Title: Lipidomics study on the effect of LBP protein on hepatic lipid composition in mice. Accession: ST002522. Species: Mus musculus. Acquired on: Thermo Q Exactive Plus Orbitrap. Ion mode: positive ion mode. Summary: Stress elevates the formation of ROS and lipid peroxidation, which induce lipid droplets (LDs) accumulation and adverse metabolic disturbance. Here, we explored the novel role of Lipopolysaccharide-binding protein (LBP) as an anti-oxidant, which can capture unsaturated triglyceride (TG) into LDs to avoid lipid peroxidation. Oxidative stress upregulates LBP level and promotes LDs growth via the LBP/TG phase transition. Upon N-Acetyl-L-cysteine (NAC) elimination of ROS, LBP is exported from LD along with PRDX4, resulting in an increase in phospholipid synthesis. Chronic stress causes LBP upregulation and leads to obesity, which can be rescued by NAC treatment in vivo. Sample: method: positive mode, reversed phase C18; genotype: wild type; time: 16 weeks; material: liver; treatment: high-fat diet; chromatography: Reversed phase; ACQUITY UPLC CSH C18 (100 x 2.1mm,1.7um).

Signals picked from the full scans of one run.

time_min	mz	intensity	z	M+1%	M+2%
1.06	627.097	2.3e5	-	-	-
1.06	381.313	2.3e5	-	-	-
1.06	380.029	2.1e5	-	-	-
1.06	326.185	2.1e5	-	-	-
1.06	330.265	1.8e5	-	-	-
1.06	211.170	1.3e5	-	-	-
1.06	209.155	1.1e5	-	-	-
1.09	333.168	1.1e6	-	-	-
1.09	409.164	8.6e5	1	25	-
1.09	226.181	5.7e5	-	-	-
1.09	326.255	5.4e5	-	-	-
1.09	405.227	5.1e5	-	-	-
1.09	250.179	4.0e5	-	-	-
1.09	222.989	4.0e5	-	-	-
1.09	391.211	3.9e5	-	-	-
1.09	384.297	3.7e5	-	-	-
1.09	895.718	3.2e5	-	-	-
1.09	419.268	2.5e5	-	-	-
1.09	244.192	2.3e5	-	-	-
1.09	207.015	2.3e5	-	-	-
1.09	424.055	2.3e5	-	-	-
1.09	301.142	2.2e5	-	-	-
1.09	874.737	2.1e5	-	-	-
1.09	241.107	2.1e5	-	-	-
1.09	252.137	2.0e5	-	-	-
1.09	509.231	2.0e5	-	-	-
1.09	389.252	1.9e5	-	-	-
1.09	353.884	1.9e5	-	-	-
1.09	287.184	1.7e5	-	-	-
1.09	542.218	1.7e5	-	-	-
1.09	359.184	1.6e5	-	-	-
1.09	228.953	1.6e5	-	-	-
1.09	214.181	1.6e5	-	-	-
1.09	328.249	1.6e5	-	-	-
1.09	285.896	1.5e5	-	-	-
1.09	281.010	1.1e5	-	-	-
1.09	241.181	1.1e5	-	-	-
1.09	902.768	1.1e5	-	-	-
1.09	299.184	1.0e5	-	-	-
1.10	266.153	1.6e6	1	15	-
1.10	347.184	1.0e6	-	-	-
1.10	265.202	5.1e5	-	-	-
1.10	315.158	2.4e5	-	-	-
1.10	290.848	1.5e5	-	-	-
1.10	338.255	1.4e5	-	-	-
1.10	345.226	1.4e5	-	-	-
1.10	497.337	1.3e5	-	-	-
1.10	324.239	1.0e5	-	-	-
1.13	228.197	1.1e6	1	14	-
1.13	474.287	8.1e5	1	30	-
1.13	246.244	6.3e5	-	-	-
1.13	303.158	6.1e5	-	-	-
1.13	267.124	5.7e5	-	-	-
1.13	361.200	5.1e5	-	-	-
1.13	479.362	4.1e5	-	-	-
1.13	431.219	3.5e5	-	-	-
1.13	811.313	2.7e5	1	54	-
1.13	369.171	2.5e5	-	-	-
1.13	277.202	1.9e5	-	-	-
1.13	281.103	1.9e5	-	-	-
1.13	436.319	1.8e5	-	-	-
1.13	352.271	1.8e5	-	-	-
1.13	282.229	1.8e5	-	-	-
1.13	227.202	1.6e5	-	-	-
1.13	345.169	1.3e5	-	-	-
1.13	509.069	1.2e5	-	-	-
1.15	393.287	2.6e6	1	23	-
1.15	376.261	2.0e6	1	22	-
1.15	463.366	1.8e6	1	32	5
1.15	326.210	1.0e6	1	17	-
1.15	350.210	7.5e5	1	22	-
1.15	488.303	7.0e5	1	30	-
1.15	317.174	6.1e5	-	-	-
1.15	414.217	5.3e5	-	-	-
1.15	340.271	4.3e5	1	23	-
1.15	279.218	3.7e5	-	-	-
1.15	373.200	2.0e5	-	-	-
1.15	419.243	1.7e5	-	-	-
1.15	296.244	1.7e5	-	-	-
1.15	323.244	1.6e5	-	-	-
1.15	301.200	1.6e5	-	-	-
1.15	325.239	1.4e5	-	-	-
1.15	291.218	1.2e5	-	-	-
1.15	346.953	1.2e5	-	-	-
1.17	839.344	4.3e5	-	-	-
1.17	348.195	2.7e5	-	-	-
1.17	449.350	2.2e5	-	-	-
1.17	398.313	2.2e5	-	-	-
1.17	901.764	1.7e5	-	-	-
1.17	570.249	1.6e5	-	-	-
1.17	274.874	1.4e5	-	-	-
1.17	359.242	1.3e5	-	-	-
1.17	221.155	1.2e5	-	-	-
1.17	539.166	1.1e5	-	-	-
1.17	893.703	9.9e4	-	-	-
1.17	313.201	9.8e4	-	-	-
1.17	357.227	9.7e4	-	-	-
1.20	281.139	3.7e5	-	-	-
1.20	318.901	2.6e5	-	-	-
1.20	302.927	1.8e5	-	-	-
1.20	435.216	1.7e5	-	-	-
1.20	397.202	1.4e5	-	-	-
1.20	337.260	1.3e5	-	-	-
1.20	310.238	1.2e5	-	-	-
1.20	353.270	1.2e5	-	-	-
1.22	362.328	1.5e6	1	25	-
1.22	502.318	1.3e6	1	28	-
1.22	516.334	8.8e5	-	-	-
1.22	352.226	4.8e5	1	30	-
1.22	518.314	3.8e5	1	42	-
1.22	354.286	3.4e5	-	-	-
1.22	375.216	3.3e5	-	-	-
1.22	437.195	3.0e5	1	28	-
1.22	459.251	2.9e5	-	-	-
1.22	896.723	2.5e5	-	-	-
1.22	421.319	2.1e5	-	-	-
1.22	387.214	1.7e5	-	-	-
1.22	679.320	1.7e5	-	-	-
1.22	845.703	1.6e5	1	74	-
1.22	406.354	1.5e5	-	-	-
1.22	392.257	1.2e5	-	-	-
1.22	265.181	1.2e5	-	-	-
1.22	312.254	1.1e5	-	-	-
1.22	328.322	1.0e5	-	-	-
1.22	274.194	9.6e4	-	-	-
1.24	356.257	5.3e5	1	16	-
1.24	400.284	4.9e5	1	21	-
1.24	867.375	2.9e5	1	73	-
1.24	340.284	2.8e5	-	-	-
1.24	426.323	2.6e5	1	27	-
1.24	331.189	2.4e5	-	-	-
1.24	384.310	2.2e5	-	-	-
1.24	301.546	1.6e5	-	-	-
1.24	373.275	1.5e5	-	-	-
1.24	312.231	1.5e5	-	-	-
1.24	310.260	1.5e5	-	-	-
1.24	294.184	1.4e5	-	-	-
1.24	278.221	1.4e5	-	-	-
1.24	355.264	1.3e5	-	-	-
1.24	212.843	1.1e5	-	-	-
1.24	292.228	1.1e5	-	-	-
1.26	873.734	2.6e5	-	-	-
1.26	368.302	1.6e5	-	-	-
1.26	285.207	1.6e5	-	-	-
1.26	267.233	1.2e5	-	-	-
1.26	424.329	1.1e5	-	-	-
1.26	334.296	1.1e5	-	-	-
1.26	328.258	1.0e5	-	-	-
1.29	354.242	3.4e5	-	-	-
1.29	290.270	3.3e5	-	-	-
1.31	230.249	1.8e6	1	17	-
1.31	316.286	2.2e5	-	-	-
1.31	872.722	1.1e5	-	-	-
1.33	288.291	1.6e6	1	22	-
1.33	332.200	2.3e5	-	-	-
1.35	897.734	5.3e5	-	-	-
1.35	286.312	1.2e5	-	-	-
1.38	361.275	1.6e6	1	24	-
1.38	621.307	1.6e6	1	33	-
1.38	638.334	4.9e5	1	31	-
1.38	659.263	4.6e5	1	34	12
1.38	272.260	4.1e5	1	22	-
1.38	294.244	2.5e5	1	22	-
1.38	604.281	2.4e5	1	40	-
1.38	244.265	2.0e5	-	-	-
1.40	570.285	7.4e5	1	31	-
1.40	603.296	5.2e5	-	-	-
1.40	406.274	1.6e5	-	-	-
1.40	697.220	1.2e5	-	-	-
1.42	580.283	4.2e5	1	35	-
1.42	643.290	3.5e5	1	32	-
1.42	681.245	1.8e5	-	-	-
1.42	382.318	1.1e5	-	-	-
1.42	254.249	1.1e5	-	-	-
1.44	304.286	1.5e5	-	-	-
1.47	336.231	1.5e6	1	22	7
1.47	546.285	1.3e6	1	31	7
1.47	556.283	8.3e5	1	28	11
1.47	290.285	2.8e5	1	20	-
1.47	584.242	1.2e5	-	-	-
1.49	518.327	1.4e6	1	28	-
1.49	380.097	4.7e5	-	-	-
1.49	530.267	1.5e5	-	-	-
1.51	346.333	5.4e5	1	23	-
1.51	337.275	2.3e5	1	23	-
1.51	540.309	2.1e5	1	36	-
1.51	620.440	1.2e5	-	-	-
1.51	388.254	1.1e5	-	-	-
1.51	390.360	1.1e5	-	-	-
1.51	397.381	1.1e5	-	-	-
1.51	531.271	9.9e4	-	-	-
1.53	334.216	1.4e6	1	20	7
1.53	302.307	1.2e6	1	21	-
1.53	509.290	3.4e5	1	30	-
1.53	532.387	3.2e5	1	44	-
1.53	341.318	2.9e5	-	-	-
1.53	492.311	2.6e5	1	42	-
1.53	261.222	1.6e5	-	-	-
1.53	568.271	1.5e5	-	-	-
1.53	408.289	1.5e5	-	-	-
